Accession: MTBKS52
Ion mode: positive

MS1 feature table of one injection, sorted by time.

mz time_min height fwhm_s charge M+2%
258.878 8.62 1.4e1 3 - -
159.959 8.63 1.7e1 11 - -
114.967 8.63 1.1e1 4 - -
139.986 8.63 2.2e1 3 - -
113.016 8.64 1.3e1 9 - -
112.518 8.66 1.2e1 10 - -
387.171 8.66 1.1e1 3 - -
102.027 8.66 1.1e1 7 - -
145.936 8.68 2.1e1 7 - -
187.960 8.68 1.1e1 6 - -
303.879 8.70 1.4e1 7 - -
112.956 8.72 2.3e1 7 - -
100.507 8.73 3.0e1 46 - -
171.993 8.74 2.2e1 8 - -
140.988 8.75 1.4e1 7 - -
111.517 8.76 2.0e1 10 - -
157.999 8.78 1.7e1 10 - -
117.964 8.78 1.4e1 4 - -
236.943 8.80 1.4e1 5 - -
241.876 8.81 2.9e1 5 - -
112.014 8.83 5.9e1 37 - -
169.973 8.84 2.3e1 7 - -
111.519 8.84 2.0e1 3 - -
126.961 8.85 1.0e1 5 - -
171.991 8.85 1.5e1 8 - -
112.516 8.86 1.3e1 22 - -
110.015 8.87 3.4e1 24 - -
111.981 8.87 3.2e1 17 - -
115.963 8.91 2.7e1 5 - -
112.957 8.93 2.1e1 6 - -
156.970 8.93 2.0e1 6 - -
275.199 8.94 2.4e1 4 - -
117.948 8.95 1.5e1 4 - -
141.960 8.97 6.2e1 8 - -
186.954 8.99 6.7e1 24 - -
111.514 9.00 2.6e1 5 - -
113.011 9.00 1.1e1 5 - -
130.003 9.01 1.1e1 5 - -
157.079 9.01 1.0e1 6 - -
171.989 9.01 1.8e1 10 - -
117.931 9.01 1.0e1 5 - -
143.957 9.02 2.8e1 9 - -
169.978 9.02 2.7e1 8 - -
140.985 9.03 1.3e1 4 - -
111.518 9.05 1.6e1 6 - -
138.971 9.06 1.0e1 4 - -
158.000 9.07 1.6e1 10 - -
115.965 9.08 3.3e1 9 - -
487.088 9.08 2.9e1 6 - -
159.967 9.08 1.4e1 3 - -
117.954 9.08 1.2e1 4 - -
114.967 9.09 1.9e1 8 - -
267.121 9.10 3.9e1 4 - -
281.097 9.10 2.6e1 6 - -
486.087 9.11 4.9e1 5 - -
405.212 9.11 2.0e1 3 - -
112.955 9.12 2.2e1 6 - -
157.083 9.12 1.1e1 3 - -
466.215 9.13 5.9e1 5 - -
369.166 9.14 2.5e1 9 - -
143.960 9.15 2.3e1 6 - -
157.997 9.15 1.4e1 3 - -
795.330 9.16 4.2e1 5 - -
486.092 9.17 5.2e1 3 - -
425.130 9.17 3.4e1 6 - -
258.882 9.17 1.6e1 3 - -
113.017 9.17 1.2e1 3 - -
121.063 9.18 6.3e1 9 - -
267.117 9.18 5.6e1 5 - -
790.369 9.18 3.4e1 4 - -
489.100 9.18 2.1e1 5 - -
106.068 9.18 1.3e1 4 - -
142.964 9.18 1.3e1 4 - -
110.016 9.19 3.4e1 41 - -
115.962 9.20 2.2e1 4 - -
184.986 9.20 1.9e1 2 - -
411.155 9.20 1.2e1 5 - -
145.931 9.21 2.6e1 4 - -
117.954 9.22 1.9e1 3 - -
111.516 9.22 1.7e1 6 - -
171.988 9.22 1.5e1 7 - -
111.976 9.23 2.3e1 6 - -
159.962 9.23 2.0e1 5 - -
126.958 9.24 1.3e1 4 - -
112.956 9.25 2.0e1 4 - -
288.290 9.25 2.0e1 3 - -
140.995 9.25 1.6e1 8 - -
112.515 9.25 1.2e1 6 - -
172.977 9.25 1.2e1 7 - -
139.984 9.27 3.0e1 19 - -
156.962 9.28 1.2e1 9 - -
140.991 9.29 1.2e1 5 - -
145.928 9.31 1.7e1 2 - -
100.009 9.32 1.2e1 4 - -
130.965 9.33 6.9e1 39 - -
111.518 9.33 2.2e1 6 - -
115.965 9.34 3.4e1 12 - -
171.995 9.34 1.4e1 8 - -
112.513 9.35 1.2e1 8 - -
184.980 9.36 2.5e1 4 - -
169.973 9.37 2.0e1 7 - -
112.954 9.37 1.7e1 4 - -
153.988 9.37 1.3e1 5 - -
141.959 9.39 6.0e1 15 - -
184.980 9.40 2.5e1 4 - -
141.955 9.40 5.6e1 6 - -
182.971 9.43 2.6e1 5 - -
113.013 9.44 1.6e1 3 - -
159.960 9.45 1.4e1 3 - -
158.000 9.45 1.6e1 6 - -
140.996 9.46 1.6e1 11 - -
258.880 9.47 2.3e1 5 - -
101.067 9.47 1.1e1 4 - -
112.957 9.49 1.8e1 5 - -
303.884 9.51 1.5e1 4 - -
149.954 9.52 1.3e1 2 - -
169.974 9.55 1.8e1 4 - -
139.990 9.56 2.5e1 4 - -
139.985 9.57 3.7e1 9 - -
157.999 9.57 1.8e1 6 - -
114.973 9.57 1.2e1 5 - -
172.975 9.58 1.1e1 4 - -
141.953 9.59 4.2e1 4 - -
143.961 9.59 2.8e1 5 - -
111.982 9.61 2.8e1 28 - -
115.962 9.61 2.3e1 11 - -
111.519 9.61 2.0e1 12 - -
112.518 9.61 1.5e1 7 - -
157.079 9.61 1.1e1 5 - -
165.984 9.62 1.7e1 4 - -
154.984 9.63 2.5e1 3 - -
117.959 9.63 1.5e1 5 - -
114.969 9.65 1.7e1 18 - -
100.507 9.66 3.4e1 48 - -
159.963 9.67 1.8e1 6 - -
184.976 9.70 2.0e1 4 - -
258.889 9.71 2.3e1 5 - -
111.516 9.71 1.7e1 7 - -
101.067 9.72 1.1e1 6 - -
143.953 9.73 2.7e1 5 - -
113.013 9.73 1.4e1 11 - -
140.954 9.73 1.3e1 4 - -
140.989 9.76 1.2e1 5 - -
141.959 9.77 6.6e1 7 - -
112.957 9.77 2.6e1 16 - -
156.984 9.77 1.2e1 5 - -
115.961 9.78 2.4e1 5 - -
111.521 9.79 1.9e1 5 - -
953.469 9.79 1.3e1 5 - -
183.073 9.82 1.3e1 4 - -
128.952 9.83 6.5e1 9 - -
112.514 9.83 1.5e1 3 - -
165.981 9.83 1.1e1 5 - -
241.881 9.85 4.1e1 13 - -
1191.375 9.85 1.6e1 4 - -
142.964 9.85 1.0e1 4 - -
1180.131 9.86 1.6e1 7 - -
140.994 9.87 2.6e1 11 - -
154.982 9.88 2.4e1 5 - -
954.045 9.88 1.0e1 7 - -
143.956 9.89 2.5e1 5 - -
953.718 9.89 1.2e1 4 - -
1179.614 9.90 1.9e1 8 - -
113.013 9.90 1.3e1 4 - -
145.927 9.94 2.6e1 7 - -
111.517 9.94 1.9e1 9 - -
1191.627 9.94 1.2e1 4 - -
139.984 9.95 3.2e1 9 - -
169.978 9.95 1.9e1 18 - -
158.006 9.95 1.1e1 4 - -
113.016 9.96 1.4e1 4 - -
140.997 9.96 1.3e1 5 - -
184.981 9.97 3.2e1 8 - -
143.961 9.98 2.7e1 7 - -
154.991 9.99 2.3e1 3 - -
114.969 9.99 1.3e1 4 - -
241.880 10.00 3.6e1 6 - -
111.521 10.00 1.3e1 6 - -
157.999 10.00 1.7e1 13 - -
243.882 10.00 1.6e1 9 - -
186.956 10.01 6.3e1 13 - -
437.191 10.01 1.7e1 2 - -
415.211 10.02 3.9e1 3 - -
126.962 10.03 1.1e1 4 - -
111.516 10.04 2.2e1 5 - -
128.949 10.05 6.6e1 16 - -
115.964 10.05 3.3e1 26 - -
165.979 10.05 1.1e1 4 - -
446.257 10.06 3.1e1 5 - -
112.957 10.08 2.3e1 13 - -
143.958 10.09 3.5e1 5 - -
184.979 10.09 2.5e1 9 - -
171.990 10.09 1.5e1 7 - -
101.069 10.09 1.2e1 9 - -
141.960 10.10 6.2e1 19 - -
145.951 10.10 2.0e1 4 - -
114.966 10.10 1.5e1 3 - -
241.884 10.11 3.8e1 11 - -
139.985 10.12 3.4e1 5 - -
113.015 10.12 1.9e1 7 - -
